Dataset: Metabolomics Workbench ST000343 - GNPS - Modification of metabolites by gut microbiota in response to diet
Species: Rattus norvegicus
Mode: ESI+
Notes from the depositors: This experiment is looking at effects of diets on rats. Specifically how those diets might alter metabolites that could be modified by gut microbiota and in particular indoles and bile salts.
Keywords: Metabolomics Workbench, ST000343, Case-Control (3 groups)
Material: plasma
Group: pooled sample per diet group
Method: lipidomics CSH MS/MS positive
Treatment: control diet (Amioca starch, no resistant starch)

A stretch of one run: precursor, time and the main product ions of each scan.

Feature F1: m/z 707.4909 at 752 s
45.0480:999 216.9205:339 658.8284:236 663.4429:182 616.9044:165 696.0851:145 678.0193:128 266.2369:105 540.3813:103 281.8216:100 292.2930:96 258.7934:95 684.0751:94 509.9377:89 667.5307:88 347.2562:88 629.2006:88 346.9154:82 652.2740:82 575.2965:82 691.8021:77 459.9402:76

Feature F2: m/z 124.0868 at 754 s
42.0352:999 83.0573:281 117.6082:182 124.0863:171 72.3432:154 73.4467:153 60.8773:119 100.4442:116 75.8418:108

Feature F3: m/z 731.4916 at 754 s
69.0452:999 69.0713:261 729.6976:158 600.7038:110 621.7168:101 355.8723:95 355.9265:89 87.9145:89 607.4204:89 289.3539:84 127.1523:84 605.2847:84 451.1624:83 95.0723:79 490.8199:79 236.7375:78 419.9985:77 460.9128:74 510.3012:73 667.5901:73 657.4337:72 121.0466:72

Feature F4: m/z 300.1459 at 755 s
106.0657:999 300.1454:273 136.8633:247 93.0588:137 121.0255:107 43.9998:78 108.0780:78 79.0489:75 92.9805:59 91.0364:52 106.9664:51 282.1301:47 59.0313:42 84.0897:40 93.0833:35 108.1331:33 227.1502:33 254.0833:31 241.1682:30

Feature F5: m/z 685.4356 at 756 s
685.4261:999 163.0679:168 78.9264:112 90.0603:111 251.9947:95 439.3571:88 89.0655:72 161.8394:66 458.9261:64 149.1282:57 439.3949:57 208.1863:53 163.1507:49 603.7029:49 326.1033:47 604.4229:46 498.8826:46 315.7748:46 262.1491:42 559.8882:42 158.9296:40 548.7853:39

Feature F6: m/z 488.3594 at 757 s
89.0579:999 121.0665:767 135.1122:605 45.0306:484 133.0847:446 233.1809:442 469.9709:301 430.2187:294 89.0855:276 468.4170:212 290.9401:209 233.2390:190 277.2182:187 358.7807:170 417.9876:138 140.1012:137 417.9394:130 90.9739:129 432.7599:126 209.1158:126 108.8454:121 206.0210:117

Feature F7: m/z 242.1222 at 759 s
106.0648:999 93.0565:472 80.0483:107 43.0556:88 178.0638:82 200.0727:69 106.1233:58 152.0503:44 183.2343:36 160.0837:34 80.0716:29 200.1126:28 227.9594:26 116.8499:25 69.0498:25 201.1059:24 212.1517:23 58.9174:23

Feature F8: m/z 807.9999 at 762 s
807.9963:999 410.9688:233 775.7961:198 659.2607:121 717.7385:96 681.8392:95 775.8890:80 423.2987:78 696.9650:75 42.9506:67 322.3929:67 411.0213:63 476.3198:63 73.9586:62 798.4008:60 243.1975:58 799.9856:57 114.9265:54 494.2618:53 213.0990:53 336.3295:50 206.1632:50

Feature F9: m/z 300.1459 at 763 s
106.0634:999 93.0616:150 180.0762:71 195.9266:42 80.0516:41 296.3132:38 276.9164:36 294.1322:36 284.2762:35 93.1027:35 186.0365:32 146.0932:32

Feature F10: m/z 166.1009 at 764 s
42.0376:999 107.0588:386 42.0706:179 124.0798:161 78.9209:134 109.8605:132 133.0339:95 127.9286:89

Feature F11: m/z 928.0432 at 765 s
121.0506:999 572.8773:817 807.9878:403 457.1810:212 261.3047:190 343.3713:152 808.2163:151 76.9590:148 295.8784:142 630.0819:138 575.9030:133 466.7790:132 160.0907:132 912.7511:126 121.0977:123 127.1122:113 853.5110:113 541.9574:106 674.3599:104 218.8222:104 844.4066:104 606.2292:97

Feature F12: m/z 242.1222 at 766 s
106.0611:999 225.1103:753 198.1110:572 93.0721:266 200.9511:199 106.0931:180 225.1898:176 198.1505:159 91.0826:154 184.0818:144 184.1218:143 210.7621:133 147.0660:122 213.1493:122 51.0347:113 181.1947:112 193.1863:111

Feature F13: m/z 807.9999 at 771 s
416.0607:999 488.7921:553 652.7875:458 216.8968:435 790.7226:410 801.2768:384 363.8051:378 563.9624:347 517.1360:343 113.8516:342 576.9924:322 443.1099:321 308.2668:314 581.0421:314 659.4525:314 404.3836:299 613.2382:289 447.4975:287 128.0659:286 424.9439:286 225.7588:285 787.4446:273

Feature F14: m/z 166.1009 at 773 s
42.0330:999 124.0818:389 53.0386:358 109.0738:337 81.0372:321 124.9714:278 122.0728:215 113.9751:145

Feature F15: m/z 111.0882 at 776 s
41.0242:999 41.0449:136 96.0259:89 65.0105:79

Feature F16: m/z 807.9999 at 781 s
807.9999:999 703.5794:176 327.7754:143 432.9074:143 396.3965:127 801.8132:105 661.8011:93 691.4417:84 556.0764:65 657.7585:65 753.6036:64 332.2235:60 467.9207:59 657.2578:58 312.0820:55 468.4761:54 708.8596:54 323.0844:53 766.1596:53 258.9505:53 545.7761:53 762.0949:53

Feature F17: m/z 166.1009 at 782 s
52.0299:999 103.0399:889 124.0804:860 51.0227:750 166.0993:549 134.1553:535 144.0108:475 56.9704:472 146.1420:456 59.0632:444 123.0966:373 51.0433:361 42.9130:361 124.1409:310 51.0756:307

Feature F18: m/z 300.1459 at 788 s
106.0671:999 51.0197:470 300.1490:259 45.0310:242 152.0636:202 45.0429:181 237.0421:102 264.2184:81 259.1358:68 283.1381:66 122.0986:63 274.1510:62 132.8546:59 188.1414:58 60.0208:56 67.0883:56

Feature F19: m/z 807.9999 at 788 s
807.9980:999 668.6507:292 689.5993:136 758.7514:102 270.7849:95 374.1323:90 729.0495:77 289.7182:72 214.2327:72 689.6905:66 68.8785:66 355.8944:65 640.1696:65 276.7535:65 611.0357:65 371.7452:62 230.0428:59 469.7985:59 359.0873:54 97.9165:54 186.2328:54 751.5851:54

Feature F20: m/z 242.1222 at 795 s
106.0621:999 80.0489:240 224.1192:182 93.0717:118 94.9317:94 67.0436:84 56.0097:68 122.0606:66 44.0192:61 106.1092:59 186.9624:57 80.9136:51 180.1403:50

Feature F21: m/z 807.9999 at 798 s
808.0005:999 467.9326:106 523.4030:100 737.1504:95 163.1044:94 216.7876:88 462.1109:76 403.2868:75 468.0183:72 289.8607:70 248.9920:66 330.1640:58 69.8877:58 273.8368:57 76.9281:49 783.8434:49 162.1932:47 569.8310:45 700.6246:40 182.7915:40 356.4113:37 387.8192:37

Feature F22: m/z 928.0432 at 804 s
808.0004:999 443.6934:486 735.4222:280 121.0468:250 162.8916:210 417.9996:204 615.7754:182 808.1592:177 102.9518:172 562.1203:150 446.1739:138 365.2081:129 563.2910:128 301.1577:118 714.1752:117 509.4968:117 181.0326:109 478.9180:109 249.1181:108 736.0141:108 659.9099:107 291.8998:107

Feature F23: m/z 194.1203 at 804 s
77.0407:999 79.0514:546 67.0242:501 63.9456:272 135.0603:204 77.1085:123 131.9955:119 109.8542:109 95.1059:97

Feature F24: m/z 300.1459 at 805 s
106.0662:999 93.0574:641 147.0463:421 118.9904:234 154.8564:204 294.8413:114 82.8830:105 262.0277:88 216.0101:87 176.9138:86 289.0703:86 90.1257:86

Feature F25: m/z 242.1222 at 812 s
106.0636:999 134.0657:308 116.0464:190 140.1045:140 174.1030:133 134.1001:120 106.1178:79 170.9296:60 100.1340:59 239.7923:58 106.1406:55 184.0816:54 137.8401:53

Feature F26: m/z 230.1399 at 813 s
148.0854:999 133.0701:599 213.1045:486 67.0389:378 131.0576:343 106.0602:254 145.0733:197 92.0451:184 66.0402:166 148.1551:159 82.0638:158 82.0792:147 172.0958:135 226.2073:123 146.0671:121 130.0755:106 213.1760:94 110.9589:90 183.1255:90 154.8074:83 210.0161:83

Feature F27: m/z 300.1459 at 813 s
93.0562:999 106.0641:717 300.1452:667 45.0341:553 184.0389:174 110.0779:167 258.2385:166 137.0049:153 58.9687:152 151.0913:118 121.1226:103 106.1135:98 139.8434:91 274.0458:90 217.7950:84 284.2970:71 88.0440:69 43.0711:64

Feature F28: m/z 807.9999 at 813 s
807.9990:999 272.9613:103 681.4336:99 771.0120:80 742.7335:70 211.9936:64 263.9844:60 135.0554:59 571.6651:59 418.2932:54 561.4521:54 352.0825:54 632.7644:50 668.4957:46 436.6644:45 700.1684:45 631.0462:45 517.6323:44 402.3651:44 656.4803:43 280.7896:41 400.4881:41

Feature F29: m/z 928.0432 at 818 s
121.0498:999 808.0153:661 729.4689:122 809.5254:115 93.0357:108 422.0242:106 388.4322:100 422.0732:99 861.6533:98 490.0060:98 771.0492:95 551.1971:91 83.8745:91 167.8797:91 224.1822:91 808.3302:86 651.6440:85 261.0260:84 154.0795:84 809.5894:83 616.4103:81 226.9606:77

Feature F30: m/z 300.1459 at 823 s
106.0676:999 258.1738:207 300.1470:193 215.7779:93 228.1301:87 247.1075:57 119.0594:54 93.0643:46 228.1624:44 85.0519:32 109.0554:32 109.0188:32 41.9182:30 171.8400:29
